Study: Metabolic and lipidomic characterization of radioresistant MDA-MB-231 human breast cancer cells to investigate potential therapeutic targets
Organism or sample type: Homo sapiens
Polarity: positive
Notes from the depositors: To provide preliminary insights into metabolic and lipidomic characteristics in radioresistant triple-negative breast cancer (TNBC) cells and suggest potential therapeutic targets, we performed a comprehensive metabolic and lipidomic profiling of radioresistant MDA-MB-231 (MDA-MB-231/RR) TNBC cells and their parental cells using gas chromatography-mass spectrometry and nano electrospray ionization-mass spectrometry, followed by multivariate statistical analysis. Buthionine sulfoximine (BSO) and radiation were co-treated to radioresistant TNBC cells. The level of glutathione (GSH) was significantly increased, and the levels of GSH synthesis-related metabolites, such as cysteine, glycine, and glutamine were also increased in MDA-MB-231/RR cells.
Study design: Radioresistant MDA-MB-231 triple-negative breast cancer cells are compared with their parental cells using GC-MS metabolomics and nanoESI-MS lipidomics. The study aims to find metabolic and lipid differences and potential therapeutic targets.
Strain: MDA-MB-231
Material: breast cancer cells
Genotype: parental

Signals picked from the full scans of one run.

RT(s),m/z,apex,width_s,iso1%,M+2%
25,595.5,1.9e4,1,-,-
25,596.9,1.8e4,1,-,-
25,1060.2,1.8e4,3,-,-
25,1156.1,1.7e4,4,-,-
25,836.6,1.7e4,3,-,-
25,608.7,2.6e4,6,-,-
25,531.8,2.4e4,3,-,-
25,1037.3,2.0e4,3,-,-
25,614.9,1.8e4,1,-,-
25,586.2,1.8e4,4,-,-
25,1170.4,1.8e4,2,-,-
25,814.6,2.2e4,5,-,-
25,794.5,2.1e4,7,-,-
25,692.4,1.8e4,3,-,-
25,608.4,2.3e4,8,-,-
25,561.0,1.7e4,2,-,-
25,532.2,3.4e4,8,-,-
25,783.8,2.8e4,4,-,-
25,1036.8,2.7e4,4,-,-
25,1034.8,2.4e4,5,-,-
25,791.2,2.3e4,13,-,-
25,816.7,2.3e4,1,-,-
25,796.3,2.0e4,11,-,-
25,1072.2,2.0e4,4,-,-
25,522.6,1.9e4,13,-,-
25,641.7,1.9e4,3,-,-
25,784.2,2.6e4,1,-,-
25,1110.8,2.5e4,0,-,-
25,810.5,2.5e4,3,-,-
25,611.8,2.2e4,4,-,-
25,522.3,2.0e4,4,-,-
25,796.9,1.8e4,2,-,-
25,671.0,1.7e4,8,-,-
25,759.4,3.6e4,7,-,-
25,733.6,3.5e4,5,-,-
25,896.6,2.9e4,15,-,-
25,610.3,2.2e4,2,-,-
25,770.5,1.8e4,4,-,-
25,1082.1,1.7e4,1,-,-
26,1036.1,3.1e4,10,-,-
26,641.0,1.8e4,5,-,-
26,735.2,1.7e4,1,-,-
26,1055.5,1.7e4,5,64,-
26,808.5,3.3e4,4,-,-
26,504.6,2.1e4,1,-,-
26,1072.9,1.8e4,1,-,-
26,1040.3,1.8e4,1,-,-
26,686.1,1.8e4,10,-,-
26,906.1,1.7e4,3,-,-
26,825.9,2.1e4,4,-,-
26,1031.8,1.8e4,1,87,-
26,768.5,2.8e4,5,-,-
26,592.9,2.6e4,12,-,-
26,676.2,1.7e4,1,-,-
26,565.0,1.7e4,6,-,-
26,816.4,2.9e4,3,-,-
26,831.9,2.4e4,7,-,-
26,1008.0,2.1e4,1,-,-
26,688.0,2.1e4,6,-,-
26,593.8,1.9e4,1,-,-
26,836.1,1.8e4,5,-,-
26,832.7,2.6e4,16,-,-
26,1168.3,2.3e4,4,84,-
26,719.5,2.0e4,8,-,-
26,1043.2,1.9e4,9,-,-
26,1041.4,1.9e4,8,-,-
26,690.3,1.8e4,2,-,-
26,599.6,1.8e4,3,-,-
26,532.1,3.3e4,6,-,-
26,585.0,2.5e4,7,-,-
26,718.8,2.1e4,1,-,-
26,1085.2,2.0e4,2,-,-
26,797.2,1.9e4,4,-,-
26,984.5,2.4e4,2,-,-
26,627.0,2.2e4,6,-,-
26,944.2,1.9e4,5,64,-
26,691.5,1.8e4,1,-,-
26,1028.2,1.8e4,3,-,-
26,1072.5,1.8e4,2,-,-
26,562.2,1.7e4,6,-,-
27,721.2,2.9e4,5,-,-
27,840.6,1.7e4,1,-,-
27,611.0,3.5e4,10,-,-
27,811.6,2.3e4,7,-,-
27,1072.2,1.9e4,5,91,-
27,780.4,1.7e4,2,-,-
27,1038.7,1.7e4,1,-,-
27,1042.3,1.7e4,7,-,-
27,564.1,3.4e4,6,49,-
27,814.8,2.4e4,10,-,-
27,577.6,2.4e4,3,-,-
27,772.6,2.6e4,4,-,-
27,1035.6,2.5e4,2,-,-
27,986.3,2.3e4,4,-,-
27,799.2,2.2e4,3,-,-
27,825.4,2.2e4,1,-,-
27,1040.3,1.9e4,4,-,-
27,1042.8,1.8e4,2,-,-
27,775.8,1.7e4,2,-,-
27,610.7,3.1e4,9,-,-
27,762.8,2.9e4,2,50,-
27,706.5,2.5e4,6,-,-
27,792.4,2.4e4,12,-,-
27,576.2,2.3e4,2,-,-
27,610.0,2.3e4,3,-,-
27,826.5,2.2e4,2,-,-
27,684.2,2.1e4,1,-,-
27,816.9,2.7e4,3,-,-
27,579.2,2.4e4,2,-,-
27,777.3,2.0e4,8,-,-
27,591.1,1.8e4,3,-,-
27,677.0,1.7e4,3,-,-
27,1036.3,3.4e4,1,-,-
27,563.6,3.2e4,1,-,-
27,796.4,3.1e4,8,-,-
27,808.6,2.8e4,6,-,-
27,812.4,2.2e4,3,-,-
27,1058.7,1.7e4,7,-,-
27,762.6,3.8e4,8,-,-
27,895.8,3.4e4,6,-,-
27,759.4,3.2e4,4,-,-
27,585.1,2.8e4,6,-,-
28,810.7,2.9e4,3,-,-
28,611.2,2.7e4,5,-,-
28,776.4,2.1e4,3,-,-
28,606.9,1.8e4,1,-,-
28,1071.8,3.1e4,1,-,-
28,796.0,2.3e4,4,61,-
28,595.7,2.2e4,3,-,-
28,1053.9,1.9e4,2,-,-
28,626.3,1.9e4,5,-,-
28,776.1,1.9e4,5,-,-
28,533.2,1.9e4,5,-,-
28,773.4,1.7e4,9,-,-
28,680.1,1.7e4,3,67,-
28,1035.4,2.7e4,5,-,-
28,811.1,2.1e4,1,-,-
28,1054.5,2.1e4,2,-,-
28,1032.9,1.9e4,3,68,-
28,732.1,3.4e4,1,-,-
28,721.4,2.4e4,7,-,-
28,593.8,2.3e4,4,-,-
28,805.5,2.2e4,1,-,-
28,735.6,2.1e4,9,-,-
28,769.4,1.9e4,7,-,-
28,797.2,1.9e4,4,-,-
28,746.6,3.7e4,4,74,-
28,608.6,2.6e4,22,-,-
28,775.0,2.4e4,5,-,-
28,792.8,1.8e4,2,-,-
28,679.9,1.8e4,3,66,-
28,746.8,2.8e4,1,67,-
28,704.5,2.6e4,12,64,-
28,704.7,2.2e4,3,-,-
28,706.8,2.1e4,1,-,-
28,812.6,2.0e4,15,-,-
28,707.6,1.7e4,8,-,-
28,1058.6,2.2e4,1,-,-
28,798.6,2.0e4,6,-,-
28,780.5,1.9e4,3,-,-
28,824.5,1.9e4,4,-,-
28,564.9,1.8e4,3,-,-
29,758.2,3.1e4,1,-,-
29,1014.6,2.6e4,2,-,-
29,774.2,1.9e4,1,-,-
29,831.5,1.9e4,6,-,-
29,508.7,2.5e4,8,-,-
29,626.9,2.4e4,6,-,-
29,703.5,2.3e4,10,-,-
29,797.6,2.3e4,6,-,-
29,797.7,2.3e4,8,-,-
29,676.9,1.9e4,8,-,-
29,791.4,1.8e4,2,-,-
29,721.4,3.2e4,3,-,-
29,895.5,3.0e4,3,-,-
29,613.1,1.9e4,11,-,-
29,986.5,1.8e4,5,79,-
29,632.3,1.8e4,1,-,-
29,734.8,3.5e4,1,-,-
29,798.5,2.2e4,5,-,-
29,614.9,2.0e4,12,-,-
29,641.1,1.9e4,6,-,-
29,718.6,3.2e4,2,-,-
29,625.1,2.1e4,12,-,-
29,1041.9,1.9e4,1,-,-
29,504.6,1.8e4,3,-,-
29,735.4,1.8e4,3,-,-
29,609.5,1.7e4,3,-,-
29,626.4,1.7e4,9,-,-
29,578.3,3.1e4,4,-,-
29,610.9,2.7e4,4,-,-
29,792.5,2.6e4,3,64,-
29,577.0,2.5e4,5,-,-
29,815.6,2.3e4,4,-,-
29,834.1,2.0e4,8,-,-
29,508.8,1.8e4,3,-,-
29,985.7,2.5e4,7,68,-
29,748.4,2.5e4,11,52,-
29,1168.5,2.4e4,3,92,-
29,1035.7,2.4e4,4,-,-
